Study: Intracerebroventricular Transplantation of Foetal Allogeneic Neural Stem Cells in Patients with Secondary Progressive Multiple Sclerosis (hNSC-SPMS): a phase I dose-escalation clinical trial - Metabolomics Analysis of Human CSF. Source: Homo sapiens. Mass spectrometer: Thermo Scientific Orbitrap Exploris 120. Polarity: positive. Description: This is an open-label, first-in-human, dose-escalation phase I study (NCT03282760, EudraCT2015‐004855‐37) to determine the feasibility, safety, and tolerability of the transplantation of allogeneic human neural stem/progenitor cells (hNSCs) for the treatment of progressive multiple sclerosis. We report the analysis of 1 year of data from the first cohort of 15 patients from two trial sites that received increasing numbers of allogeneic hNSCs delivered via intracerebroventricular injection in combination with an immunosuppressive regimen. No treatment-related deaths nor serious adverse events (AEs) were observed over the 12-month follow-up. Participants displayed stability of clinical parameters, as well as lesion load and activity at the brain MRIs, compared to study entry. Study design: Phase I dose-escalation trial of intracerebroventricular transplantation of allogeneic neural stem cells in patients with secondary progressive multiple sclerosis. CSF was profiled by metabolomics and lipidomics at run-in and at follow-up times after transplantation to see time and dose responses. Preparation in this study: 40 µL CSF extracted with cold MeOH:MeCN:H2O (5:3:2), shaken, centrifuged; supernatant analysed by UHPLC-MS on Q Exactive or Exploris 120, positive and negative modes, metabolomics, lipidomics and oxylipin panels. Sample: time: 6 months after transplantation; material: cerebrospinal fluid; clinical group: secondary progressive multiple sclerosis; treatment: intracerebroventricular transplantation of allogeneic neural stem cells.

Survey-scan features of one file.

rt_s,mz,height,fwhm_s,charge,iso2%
138,163.9905,5.8e4,12,-,-
138,304.8944,1.9e5,6,-,-
138,225.0429,1.9e5,2,-,-
138,491.0855,1.6e5,2,1,-
138,857.1859,1.1e5,2,1,60
138,322.0778,1.0e5,2,-,-
138,510.1679,9.0e4,2,-,-
138,373.0806,6.8e4,2,-,-
138,852.2302,6.6e4,3,1,61
138,356.0690,5.6e4,2,-,-
138,152.9949,5.4e4,4,-,-
138,451.0925,4.9e4,1,-,-
138,94.0452,4.7e4,2,-,-
138,509.0741,4.4e5,1,1,21
138,315.0931,3.9e5,1,-,-
138,355.0700,3.0e5,2,-,-
138,503.0662,1.7e5,1,1,-
138,912.1978,1.5e5,4,1,60
138,260.0182,1.2e5,1,-,-
138,280.5314,1.0e5,1,-,-
138,519.0294,6.3e4,1,-,-
138,357.0667,6.0e4,2,-,-
138,316.0921,5.7e4,1,-,-
138,577.0612,4.4e4,1,-,-
138,119.0138,4.0e4,4,-,-
138,112.5279,4.0e4,4,-,-
139,276.1595,6.0e5,1,-,-
139,473.0400,3.0e5,1,1,21
139,347.1830,2.6e5,1,-,-
139,451.0580,1.7e5,1,-,-
139,325.2010,1.6e5,1,-,-
139,618.1014,1.3e5,1,-,-
139,691.0444,1.1e5,1,-,-
139,917.1532,8.1e4,5,-,-
139,468.0846,6.2e4,1,-,-
139,623.0569,4.4e4,2,-,-
139,427.0887,1.3e5,1,-,-
139,480.1574,7.8e4,2,-,-
140,485.1128,4.2e5,1,1,-
140,357.0493,2.7e5,1,-,-
140,359.0286,4.6e4,5,-,-
140,327.2143,1.7e5,12,-,-
140,358.0482,5.7e4,2,-,-
140,429.0888,7.7e5,1,-,-
140,407.1830,3.5e5,1,1,-
140,90.0084,6.9e4,1,-,-
140,647.1870,5.8e4,2,-,-
140,653.1249,5.6e4,3,-,-
140,555.0793,5.6e4,1,1,-
140,718.1336,5.4e4,3,-,-
140,113.0711,6.5e5,1,-,-
140,85.0762,5.1e5,2,-,-
140,124.0871,4.5e5,1,-,-
140,644.1902,4.0e5,3,1,31
140,83.0605,4.0e5,1,-,-
140,449.1640,3.5e5,1,-,-
140,99.0555,3.0e5,1,-,-
140,87.0918,1.9e5,1,-,-
140,595.1374,1.7e5,3,1,33
140,101.0711,1.1e5,1,-,-
140,393.2612,8.1e4,4,1,-
140,361.5581,5.9e4,3,2,-
140,649.1250,5.8e4,2,1,53
140,382.0714,5.4e4,3,2,-
140,671.1269,4.9e4,2,-,-
141,171.0950,1.5e5,1,-,-
141,319.2244,5.0e4,8,-,-
141,442.2589,4.5e5,1,1,-
141,397.2010,3.0e5,1,1,-
141,649.1455,1.9e5,3,1,39
141,309.2061,1.6e5,1,-,-
141,440.2433,1.4e5,1,-,-
141,709.0915,8.2e4,4,1,53
141,263.1278,6.5e4,1,-,-
141,372.8818,6.4e4,5,-,-
141,314.3418,3.8e5,6,1,-
141,717.1331,9.8e4,3,-,-
141,332.3312,9.3e4,4,-,-
141,716.1935,7.7e4,3,1,34
141,197.1536,6.9e4,2,-,-
141,972.1647,5.3e4,3,1,69
141,257.2110,4.5e4,1,-,-
141,80.0495,2.6e5,6,-,-
141,387.2718,1.8e5,1,-,-
141,123.9645,1.4e5,6,-,-
141,859.1296,4.0e4,2,1,52
142,209.1536,4.0e5,1,-,-
142,637.1092,4.0e5,2,-,-
142,121.9663,2.4e5,6,-,-
142,639.1057,1.4e5,1,-,-
142,579.1056,7.5e4,3,1,-
142,556.8601,6.0e4,7,-,-
142,940.5999,4.5e4,2,-,-
142,597.1168,4.3e4,1,-,-
142,267.1720,7.2e5,1,1,-
142,343.2456,3.3e5,1,-,-
142,243.1356,1.4e5,1,-,-
142,330.1805,1.1e5,1,-,-
142,472.9022,1.1e5,8,-,-
142,211.1094,1.0e5,1,-,-
142,440.8694,7.0e4,5,-,-
142,159.9691,6.6e4,2,-,-
142,312.2299,6.4e4,1,-,-
142,338.2903,6.1e4,1,-,-
142,431.3157,4.2e4,1,-,-
142,113.0711,4.9e5,1,-,-
142,124.0871,4.6e5,1,-,-
142,249.1850,4.6e5,1,1,-
142,299.2194,4.4e5,1,1,-
142,83.0605,3.9e5,1,-,-
142,87.0918,2.3e5,1,-,-
142,101.0711,9.5e4,1,-,-
142,795.2041,9.3e4,4,1,-
143,241.1774,2.5e5,1,-,-
143,939.5963,7.8e4,3,-,-
143,624.8477,4.8e4,5,-,-
143,653.2102,4.4e4,3,1,-
143,145.9792,4.4e4,6,-,-
143,931.2040,4.5e5,3,1,70
143,235.1693,4.0e5,1,-,-
143,487.0921,3.5e5,1,1,23
143,145.9855,2.7e5,6,-,-
143,355.2844,2.2e5,1,-,-
143,147.9837,1.5e5,6,-,-
143,103.9555,1.3e5,6,-,-
143,926.2484,1.2e5,3,-,-
143,381.2612,9.8e4,1,-,-
143,577.1058,7.8e4,2,-,-
143,105.9537,7.0e4,6,-,-
143,855.2068,5.8e4,3,1,63
143,335.2194,5.7e4,3,-,-
143,204.1383,2.1e5,1,-,-
143,927.2491,1.2e5,3,1,30
143,447.0993,8.5e4,1,-,-
143,277.1800,7.1e4,1,-,-
143,745.1548,6.3e4,2,1,41
143,647.3924,5.1e4,2,-,-
143,762.1808,4.9e4,3,-,-
143,357.3000,3.0e5,1,1,-
143,638.1095,1.8e5,2,-,-
143,632.1538,7.4e4,2,-,-
143,339.2894,7.1e4,1,-,-
143,375.3107,5.6e4,1,-,-
144,465.2802,2.0e5,2,1,-
144,601.2550,3.9e4,1,-,-
144,417.3452,5.4e5,1,1,-
144,365.1360,4.5e5,2,1,-
144,433.0757,2.6e5,1,1,16
144,547.0697,1.4e5,1,-,-
144,132.9873,6.4e4,1,-,-
144,600.9886,5.4e4,1,-,-
144,163.0341,5.1e4,2,-,-
144,431.1336,4.5e4,1,-,-
144,107.9670,4.5e4,2,-,-
144,167.0554,7.3e5,2,1,9
144,355.0700,5.8e5,1,-,-
144,298.0820,5.5e5,2,1,10
144,294.9390,4.8e5,10,1,-
144,135.0030,4.7e5,1,-,-
144,149.0449,4.6e5,2,-,-
144,443.0312,4.4e5,1,1,19
144,406.1386,4.3e5,2,1,21
144,415.0873,4.2e5,1,-,-
144,190.0714,3.3e5,2,-,-
144,270.9778,2.7e5,1,-,-
144,741.1959,2.3e5,1,1,-
144,427.0678,2.0e5,1,1,20
144,465.0133,1.7e5,2,1,24
144,469.0523,1.7e5,1,-,-
144,396.0703,1.0e5,1,-,-
144,80.9479,1.0e5,1,-,-
144,375.0950,9.5e4,1,-,-
144,322.2717,7.8e4,2,-,-
144,168.0550,7.4e4,2,-,-
144,159.9692,6.9e4,2,-,-
144,406.9527,6.4e4,2,-,-
144,393.1053,6.3e4,1,-,-
144,683.0438,5.7e4,1,-,-
144,136.0482,4.6e4,2,-,-
144,463.2644,4.8e5,1,1,-
144,498.9015,4.3e5,6,1,-
144,566.8890,3.0e5,5,-,-
144,634.8765,1.6e5,5,-,-
144,540.8897,1.4e5,8,-,-
144,445.2564,1.1e5,1,-,-
144,577.1059,9.0e4,1,-,-
144,434.1695,8.1e4,2,-,-
144,313.2349,7.9e4,1,-,-
144,838.8384,7.3e4,4,-,-
144,692.8353,6.5e4,2,-,-
144,242.5325,6.0e4,2,2,-
144,474.9402,5.1e4,5,-,-
144,82.0482,4.5e4,3,-,-
144,222.0192,4.3e4,2,-,-
144,75.0998,4.2e4,2,-,-
144,422.8821,4.1e4,4,-,-
145,383.2042,4.3e5,1,1,-
145,407.1017,4.0e5,1,-,-
145,390.3216,3.6e5,1,-,-
145,373.2949,3.3e5,1,-,-
145,608.8773,1.3e5,7,-,-
145,599.2396,1.2e5,1,-,-
145,69.0447,8.7e4,3,-,-
145,735.2144,6.0e4,1,-,-
145,555.0795,4.6e5,1,1,-
145,239.0950,3.3e5,1,-,-
145,628.1952,2.6e5,2,1,33
145,509.0738,1.9e5,1,1,17
145,221.0844,1.6e5,1,-,-
145,367.2455,1.1e5,1,-,-
145,593.1581,8.2e4,2,1,30
145,361.2221,7.7e4,1,-,-
145,790.2490,7.4e4,3,1,-
145,914.1965,5.2e4,1,-,-
145,88.0758,4.7e4,2,-,-
145,240.0946,4.4e4,1,-,-
145,776.2323,1.2e5,2,-,-
145,548.0592,5.5e4,2,-,-
145,797.2022,5.1e4,6,-,-
145,549.0556,4.2e4,2,-,-
146,653.0597,1.4e5,2,-,-
146,124.0871,6.5e4,2,-,-
146,105.9537,6.2e4,2,-,-
146,145.9792,6.1e4,2,-,-
146,507.0663,5.7e4,1,-,-
146,558.1348,4.1e5,1,-,-
146,632.1538,3.4e5,1,-,-
146,631.0777,3.3e5,1,-,-
146,567.0614,2.8e5,1,-,-
146,585.0724,2.1e5,1,-,-
146,130.5334,8.9e4,3,-,-
146,495.0222,4.7e4,1,-,-
146,105.0425,4.1e4,6,-,-
146,583.0929,2.0e5,1,-,-
146,597.1162,8.8e4,1,-,-
146,773.0729,6.1e4,1,-,-
147,547.0589,1.9e5,3,-,-
147,838.8384,7.2e4,1,-,-
147,729.2299,5.1e5,5,1,-
147,556.1555,4.2e5,2,-,-
147,279.1591,3.1e5,1,-,-
147,739.1063,2.9e5,3,-,-
147,248.0590,6.2e5,4,-,-
147,299.0618,5.4e5,4,-,-
147,843.1439,5.1e5,4,-,-
147,373.0805,2.4e5,2,-,-
147,687.1852,5.9e5,3,1,25
147,447.0996,2.3e5,4,-,-
147,741.1070,1.4e5,3,-,-
147,176.9174,1.1e5,2,-,-
147,225.0428,9.7e4,3,-,-
147,79.0291,9.4e4,1,-,-
148,308.0257,2.9e5,4,-,-
148,845.1429,2.8e5,4,1,-
148,357.2613,7.3e5,1,-,-
148,315.0931,6.5e5,3,-,-
148,728.2293,6.3e5,4,-,-
148,724.1439,6.3e5,6,-,-
148,725.1416,5.1e5,6,1,-
148,732.1486,4.7e5,4,1,-
148,359.0286,4.7e5,3,-,-
148,778.1542,4.4e5,4,1,-
148,322.0778,3.8e5,4,-,-
148,693.1459,3.5e5,2,-,-
148,382.0445,3.2e5,3,-,-
148,281.0515,2.5e5,4,-,-
148,671.1532,1.7e5,3,-,-
148,73.0466,1.2e5,3,-,-
148,717.2298,1.1e5,3,-,-
148,341.0183,1.1e5,4,-,-
148,727.2117,1.1e5,2,-,-
148,317.0899,7.9e4,2,-,-
148,298.0816,4.7e5,2,-,-
148,313.2350,3.9e5,1,-,-
148,734.2423,3.3e5,4,1,-
148,694.1429,3.1e5,2,-,-
148,370.0568,2.1e5,4,-,-
148,740.1069,2.0e5,3,-,-
148,316.0925,1.7e5,2,-,-
148,678.1233,1.5e5,3,-,-
148,301.0587,1.5e5,3,-,-
148,174.1277,1.3e5,10,-,-
148,264.0903,1.2e5,1,-,-
148,190.0714,1.2e5,2,-,-
148,765.1286,1.6e5,4,-,-
149,692.1456,4.3e5,3,-,-
149,80.0370,3.1e5,6,-,-
149,716.2289,1.9e5,5,-,-
149,797.1383,1.6e5,2,-,-
149,82.0481,8.4e4,3,-,-
149,714.1602,5.2e5,4,-,-
149,691.1384,4.8e5,3,-,-
149,844.1445,3.2e5,4,-,-
149,727.1404,1.6e5,4,-,-
150,911.1320,1.1e5,3,-,-
150,112.0181,9.6e4,5,-,-
150,110.5216,9.3e4,1,-,-
150,523.1830,8.9e4,1,-,-
150,846.1142,8.4e4,2,-,-
150,149.0449,8.2e4,2,-,-
150,547.0590,7.8e4,2,-,-
150,403.2328,6.9e5,1,-,-
150,331.2843,2.1e5,1,-,-
150,717.2306,1.1e5,1,-,-
150,124.0870,9.5e4,3,-,-
150,847.1121,8.2e4,2,-,-
150,390.1114,7.7e4,5,-,-
150,100.0759,6.7e4,4,-,-
150,405.2387,6.1e4,1,-,-
150,88.1122,6.0e4,5,-,-
150,75.0998,5.2e4,4,-,-
150,283.2244,9.5e4,2,-,-
150,391.1086,6.8e4,4,-,-
150,100.1123,6.7e4,4,-,-
151,123.9645,2.8e5,2,-,-
151,158.0964,1.0e5,5,-,-
151,118.5278,4.4e4,2,-,-
151,412.0931,3.3e5,5,-,-
151,110.5217,8.3e4,1,-,-
151,130.5334,5.2e4,4,-,-
151,795.2046,4.6e4,2,-,-
151,105.9537,1.5e5,7,-,-
151,713.1259,1.1e5,2,-,-
151,501.1080,7.0e4,1,-,-
151,304.8944,6.1e4,4,-,-
151,706.1738,4.3e4,1,-,-
151,103.9556,2.6e5,5,-,-
151,711.1293,2.5e5,1,-,-
151,337.0751,7.5e4,4,-,-
151,113.9638,7.1e4,4,-,-
151,171.1492,6.3e4,4,-,-
151,414.0904,5.0e4,5,-,-
151,147.9774,4.6e4,5,-,-
152,80.0495,5.6e5,5,1,-
152,121.9663,5.2e5,5,-,-
152,560.1319,1.5e5,5,-,-
152,471.0606,1.3e5,3,-,-
152,630.1926,8.4e4,4,-,-
152,355.2457,8.0e4,1,-,-
152,141.9586,7.8e4,6,-,-
152,105.0425,6.2e4,4,-,-
152,354.8947,5.8e4,4,-,-
152,422.8822,5.5e4,4,-,-
152,595.3824,5.1e4,1,-,-
152,114.0663,4.8e4,4,-,-
152,510.3451,4.0e4,2,-,-
152,635.1481,1.7e5,4,1,18
152,784.1870,7.2e4,4,-,-
152,551.3560,7.2e4,2,-,-
152,692.8355,6.6e4,4,-,-
152,701.1384,5.9e4,3,-,-
152,490.8695,5.2e4,4,-,-
152,522.1502,4.3e4,3,-,-
153,633.1506,5.3e5,4,-,-
153,123.9645,3.3e5,3,-,-
153,781.1884,2.9e5,7,-,-
153,628.1952,2.6e5,4,1,-
153,507.3294,1.6e5,2,1,-
153,593.1582,1.6e5,3,-,-
153,594.1582,1.0e5,2,1,22
153,621.0776,9.9e4,2,1,26
153,860.1847,9.6e4,3,1,-
153,561.1289,8.9e4,4,-,-
153,841.1560,6.6e4,4,1,-
153,284.9102,4.8e4,4,-,-
153,930.2263,4.1e4,4,-,-
153,113.0711,5.5e5,1,1,-
153,561.1110,5.3e5,2,1,27
153,124.0871,4.8e5,1,-,-
153,83.0605,3.3e5,1,-,-
153,857.1861,3.2e5,3,1,-
153,303.2530,3.1e5,1,1,-
153,285.2425,2.6e5,1,-,-
153,87.0918,1.5e5,2,-,-
153,852.2307,1.1e5,3,1,60
153,651.1250,1.0e5,1,1,72
153,101.0711,9.3e4,1,-,-
153,912.1979,8.1e4,3,1,62
153,917.1525,6.1e4,3,1,60
153,926.2484,5.7e4,2,1,-
153,95.0605,5.4e4,2,-,-
153,556.1558,5.1e4,1,-,-
153,521.1184,4.9e4,3,1,-
153,618.1017,4.3e5,1,1,29
153,623.0573,4.2e5,1,1,34
153,691.0446,3.1e5,1,1,37
153,463.3032,2.2e5,2,1,-
153,713.0266,1.4e5,1,-,-
153,933.2036,1.3e5,2,1,23
153,645.0389,9.7e4,1,-,-
153,554.1762,9.1e4,5,-,-
153,437.1936,6.6e4,3,1,-
153,781.0140,6.1e4,1,-,-
153,715.0238,4.5e4,1,-,-
153,399.2143,4.2e4,2,-,-
153,419.2769,3.0e5,2,1,-
153,395.2769,2.2e5,2,1,-
153,617.1556,1.8e5,2,1,27
153,783.1669,1.0e5,1,1,66
153,170.0964,9.0e4,6,-,-
